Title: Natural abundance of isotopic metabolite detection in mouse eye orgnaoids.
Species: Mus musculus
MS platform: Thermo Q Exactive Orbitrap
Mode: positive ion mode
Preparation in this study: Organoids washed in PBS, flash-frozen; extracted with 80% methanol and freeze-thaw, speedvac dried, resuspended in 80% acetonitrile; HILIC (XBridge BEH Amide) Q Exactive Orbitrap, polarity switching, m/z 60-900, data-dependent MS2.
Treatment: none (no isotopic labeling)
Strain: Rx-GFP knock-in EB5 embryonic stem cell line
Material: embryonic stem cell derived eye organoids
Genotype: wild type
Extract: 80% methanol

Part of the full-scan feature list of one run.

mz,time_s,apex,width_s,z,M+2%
518.0154,565,1.6e5,55,-,-
191.0971,565,1.3e5,42,-,-
128.7500,565,8.7e4,24,-,-
119.0579,565,8.7e4,13,-,-
82.9448,566,4.3e5,61,-,-
104.0706,566,2.2e5,19,-,-
748.9883,566,1.7e5,21,-,-
144.0630,566,1.5e5,8,-,-
220.1741,566,1.2e5,13,-,-
846.0243,566,9.3e4,27,-,-
745.6413,566,6.8e4,16,-,-
268.9787,568,7.1e5,60,-,-
350.9831,568,4.9e5,39,-,-
139.0976,568,4.7e5,13,-,-
608.9895,568,4.5e5,32,-,-
269.0217,568,3.2e5,45,-,-
187.0101,568,2.9e5,19,-,-
514.9669,568,2.4e5,32,-,-
187.9727,568,2.4e5,26,-,-
350.9717,568,2.3e5,29,-,-
568.4902,568,2.1e5,31,2,-
64.0097,568,2.1e5,8,-,-
576.0049,568,2.0e5,21,-,-
354.0085,568,1.6e5,55,-,-
294.9771,568,1.6e5,10,-,-
814.4945,568,1.6e5,24,-,-
218.0509,568,1.6e5,97,-,-
64.0295,568,1.5e5,35,-,-
376.9800,568,1.4e5,6,-,-
707.9868,568,1.4e5,26,-,-
167.1180,568,1.4e5,26,-,-
411.0096,568,1.3e5,35,-,-
249.1574,568,1.2e5,45,-,-
214.1410,568,1.1e5,61,-,-
76.0392,568,8.2e4,14,-,-
871.9928,568,8.1e4,13,-,-
491.0645,568,8.0e4,10,-,-
599.0146,569,9.3e5,61,1,-
620.9698,569,9.2e5,42,-,-
329.9964,569,6.6e5,24,-,-
763.0190,569,5.7e5,60,-,-
433.0348,569,3.2e5,32,-,-
494.0025,569,2.4e5,24,-,-
104.9636,569,2.4e5,21,-,-
351.9796,569,1.9e5,19,-,-
895.9970,569,1.8e5,37,-,-
186.9264,569,1.6e5,48,-,-
268.8798,569,1.5e5,42,-,-
322.9696,569,1.3e5,27,-,-
301.0348,569,1.2e5,45,-,-
93.6660,569,1.1e5,52,-,-
269.9760,569,1.0e5,18,-,-
187.0632,569,1.0e5,21,-,-
371.8848,569,8.0e4,21,-,-
167.9863,569,7.3e4,13,-,-
102.7792,569,6.8e4,19,-,-
82.0263,571,4.0e5,103,-,-
104.9801,571,3.1e5,40,-,-
772.9937,571,2.9e5,40,-,-
186.9658,571,2.4e5,24,-,-
375.9653,571,1.9e5,24,-,-
245.9574,571,1.5e5,58,-,-
892.0084,571,1.5e5,27,-,-
457.9685,571,1.5e5,19,-,-
106.0392,573,5.2e5,98,-,-
105.0458,573,4.3e5,24,-,-
229.1407,573,3.7e5,45,-,-
482.0023,573,3.6e5,31,-,-
268.9464,573,2.3e5,23,-,-
543.9812,573,1.7e5,29,-,-
785.9766,573,1.5e5,39,-,-
212.9743,573,1.4e5,8,-,-
740.0101,573,1.2e5,18,-,-
857.5288,573,1.1e5,11,-,-
899.0231,573,1.0e5,11,-,-
122.0962,573,7.3e4,26,-,-
638.0099,574,1.0e6,40,1,-
247.9939,574,5.0e5,21,-,-
866.9775,574,4.3e5,32,1,-
638.5112,574,3.3e5,61,2,-
411.9997,574,3.0e5,24,-,-
268.9702,574,2.9e5,37,-,-
539.9713,574,2.2e5,11,-,-
803.0165,574,2.2e5,48,-,-
854.9955,574,2.1e5,13,-,-
105.0209,574,1.3e5,29,-,-
64.0020,574,1.2e5,24,-,-
93.6676,574,1.0e5,50,-,-
465.0203,574,9.9e4,16,-,-
817.0233,574,9.0e4,11,-,-
544.0338,576,6.6e5,27,1,-
567.9884,576,6.4e5,32,-,-
690.9913,576,3.9e5,39,2,-
708.0376,576,3.4e5,27,-,-
105.0041,576,2.6e5,19,-,-
527.4892,576,1.8e5,39,-,-
621.9731,576,1.7e5,29,-,-
776.0183,576,1.3e5,29,-,-
207.0173,576,1.2e5,26,-,-
240.0327,576,1.2e5,50,-,-
